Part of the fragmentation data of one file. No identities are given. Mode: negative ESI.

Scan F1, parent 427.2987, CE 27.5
96.9603:317 99.9259:999 100.9265:224 101.9240:363 114.0528:171 197.0278:158 311.1702:173 326.1871:590 361.1490:258 363.1488:249 367.1348:239

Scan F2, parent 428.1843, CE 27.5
59.0060:465 59.0139:873 61.9670:508 61.9881:999 79.9458:516 83.9959:508 220.0596:534 385.7703:489

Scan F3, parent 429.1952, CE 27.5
99.9259:82 100.9337:586 101.9338:25 115.9209:999 116.9210:54 116.9288:83 172.9547:59 429.1964:35

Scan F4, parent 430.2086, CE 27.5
61.9884:320 72.0091:131 74.0246:20 78.9593:43 96.9602:77 118.9425:40 128.0347:24 138.9704:35 145.0615:38 147.0452:364 148.0482:29 164.0718:999 165.0753:40

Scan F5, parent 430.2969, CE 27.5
61.9882:108 78.9589:284 96.9602:999 152.9957:387 181.9052:113 183.0128:244 183.9424:132 195.0667:182 231.0723:122 311.1696:701 325.1836:138 327.2016:105

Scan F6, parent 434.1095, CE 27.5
59.0137:53 61.9883:999 78.9591:40 81.0347:22 93.0343:20 99.0453:20 117.0347:99 119.0505:26 123.0821:21 125.0009:46 135.0455:105 136.0482:32 353.1032:65 371.1144:23 426.8056:28

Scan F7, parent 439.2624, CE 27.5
61.9883:962 192.9590:870 293.6955:948 342.1833:999

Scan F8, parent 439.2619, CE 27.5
50.9531:669 60.0896:719 61.9883:786 70.9345:999 84.9711:662 373.1622:799 388.1407:828

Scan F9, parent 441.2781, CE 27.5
59.0136:614 74.9910:559 118.9696:432 171.1022:531 227.0600:798 269.0715:936 269.0987:556 283.0255:999 297.6748:515 331.7549:476 333.7509:545 343.2475:506 350.3643:482 381.1969:925 441.2808:573

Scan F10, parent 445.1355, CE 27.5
59.0139:236 71.0139:168 73.0296:20 85.0296:112 89.0245:131 95.0140:36 101.0245:75 113.0246:268 119.0353:42 119.0502:61 121.0299:27 128.0358:23 133.0298:300 135.0454:92 161.0246:999 162.0280:43 179.0351:57 204.9227:26 299.1140:44 445.1293:561

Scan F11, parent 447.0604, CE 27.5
59.0139:35 99.9260:66 100.9336:103 110.0010:24 115.9209:102 116.9287:737 117.9286:27 133.0296:68 151.0039:46 165.9907:21 175.0398:21 199.0401:22 255.0299:25 284.0328:236 285.0406:999 286.0444:64 343.0480:27 361.0599:24 403.0688:20

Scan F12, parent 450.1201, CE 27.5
110.0249:23 123.0327:27 134.0255:33 134.0366:32 135.0329:50 135.0453:190 151.0280:42 226.0882:24 242.0825:384 243.0857:25 270.0774:999 271.0813:77

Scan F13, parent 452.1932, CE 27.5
59.0138:185 61.9884:999 96.9601:113 108.9993:88 119.0506:289 119.9474:115 121.0298:173 135.0464:117

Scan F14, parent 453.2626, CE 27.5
59.0139:564 61.9885:772 76.9667:344 119.0505:999 135.0453:830 197.1751:420 237.2479:336 347.8275:367 392.1484:413

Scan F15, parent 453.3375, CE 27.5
407.3336:15 453.3376:999

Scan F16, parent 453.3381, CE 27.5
115.9207:23 116.9288:60 121.0294:9 147.1114:9 166.9283:10 180.8910:44 183.0131:8 311.1646:11 325.1848:10 453.3379:999

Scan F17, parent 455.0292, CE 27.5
59.0138:70 61.9884:35 71.0139:26 99.9259:107 100.9338:90 115.9209:160 116.9288:999 117.0348:30 117.9290:53 135.0453:27 351.0180:33 369.0286:36 393.0294:20 411.0388:25 455.0295:63

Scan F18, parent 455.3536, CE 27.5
455.3534:999

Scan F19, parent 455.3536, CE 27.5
407.3321:6 455.3534:999

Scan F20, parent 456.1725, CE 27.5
59.0139:34 61.9884:999

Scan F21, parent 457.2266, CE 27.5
99.9259:72 100.9337:470 101.9341:25 115.9209:999 116.9210:40 116.9287:91 172.9549:57 457.2255:54

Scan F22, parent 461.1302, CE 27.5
59.0139:182 71.0140:171 79.9574:144 85.0292:58 89.0245:244 91.0191:67 96.9601:184 101.0245:84 108.0216:69 109.0295:70 113.0245:148 116.9282:62 119.0502:113 123.0454:247 135.0448:58 137.0245:75 139.0040:81 151.0039:139 152.0118:134 153.0194:85 164.9829:88 166.0272:208 167.0350:794 181.0508:167 181.9945:62 194.0223:134 209.0456:912 221.9733:85 239.0558:90 269.0669:291 284.0328:69 285.0406:351 311.0994:119 357.0838:101 371.0984:76 461.1271:999

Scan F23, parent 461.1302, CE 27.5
59.0139:182 71.0140:171 79.9574:144 85.0292:58 89.0245:244 91.0191:67 96.9601:184 101.0245:84 108.0216:69 109.0295:70 113.0245:148 116.9282:62 119.0502:113 123.0454:247 135.0448:58 137.0245:75 139.0040:81 151.0039:139 152.0118:134 153.0194:85 164.9829:88 166.0272:208 167.0350:794 181.0508:167 181.9945:62 194.0223:134 209.0456:912 221.9733:85 239.0558:90 269.0669:291 284.0328:69 285.0406:351 311.0994:119 357.0838:101 371.0984:76 461.1271:999

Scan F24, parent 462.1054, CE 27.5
59.0137:45 61.9884:999 87.0452:46 115.0404:89 119.0506:26 135.0455:47 166.9989:20 286.0451:29 300.0277:20 301.0355:38 302.0431:56

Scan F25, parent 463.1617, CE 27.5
59.0139:999

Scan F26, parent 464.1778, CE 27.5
59.0138:183 61.9883:999 78.9591:53 119.0507:28 164.8363:27

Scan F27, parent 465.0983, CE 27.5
65.0031:25 69.0380:22 78.9591:38 89.0033:160 113.0034:66 116.9984:40 156.9935:36 160.9882:537 184.9881:260 188.9831:476 212.9828:20 228.9779:619 229.9814:26 256.9729:828 257.9756:41 265.0505:50 333.0406:62 361.0356:999 362.0388:87 465.0981:662

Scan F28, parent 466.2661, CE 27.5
61.9883:999

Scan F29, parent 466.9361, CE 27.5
79.9574:109 181.9952:21 221.9734:57 283.0249:53 284.0327:64 307.0226:999 308.0262:69 338.1037:72 339.1111:30 340.1190:20 386.9794:649 387.9828:55 466.9365:80

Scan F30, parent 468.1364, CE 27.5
61.9883:999

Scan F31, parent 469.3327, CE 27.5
398.1419:5 469.3325:999

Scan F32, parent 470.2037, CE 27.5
61.9884:999

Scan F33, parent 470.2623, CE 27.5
61.9884:999

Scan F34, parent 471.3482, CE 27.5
471.3481:999

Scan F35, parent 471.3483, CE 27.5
407.3324:9 471.3481:999

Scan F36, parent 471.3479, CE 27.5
423.3258:8 471.3480:999

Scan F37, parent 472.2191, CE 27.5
59.0138:999 66.8984:309 110.8695:282 118.8445:328 122.0250:304 159.0709:405 279.7783:322 288.1958:340

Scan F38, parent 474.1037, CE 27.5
59.0139:46 81.0333:142 169.0515:23 178.0177:27 205.0288:658 206.0315:23 252.0295:999 253.0318:41

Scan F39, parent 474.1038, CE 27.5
59.0138:55 61.0043:26 67.0302:20 81.0333:200 151.0063:21 169.0525:35 178.0179:56 205.0288:999 206.0326:39 252.0298:746 253.0316:25 270.0401:77 294.0397:36 312.0505:41

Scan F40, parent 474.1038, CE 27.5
59.0138:63 61.9884:49 81.0333:96 108.0215:24 152.0120:50 153.0198:34 169.0506:24 178.0184:24 205.0288:680 252.0295:999 253.0312:63 406.0031:20 417.1032:29

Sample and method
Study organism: Scutellaria barbata
Acquired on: Q Exactive
Title: Reference metabolome of Scutellaria barbata, several tissues, redundant spectra removed
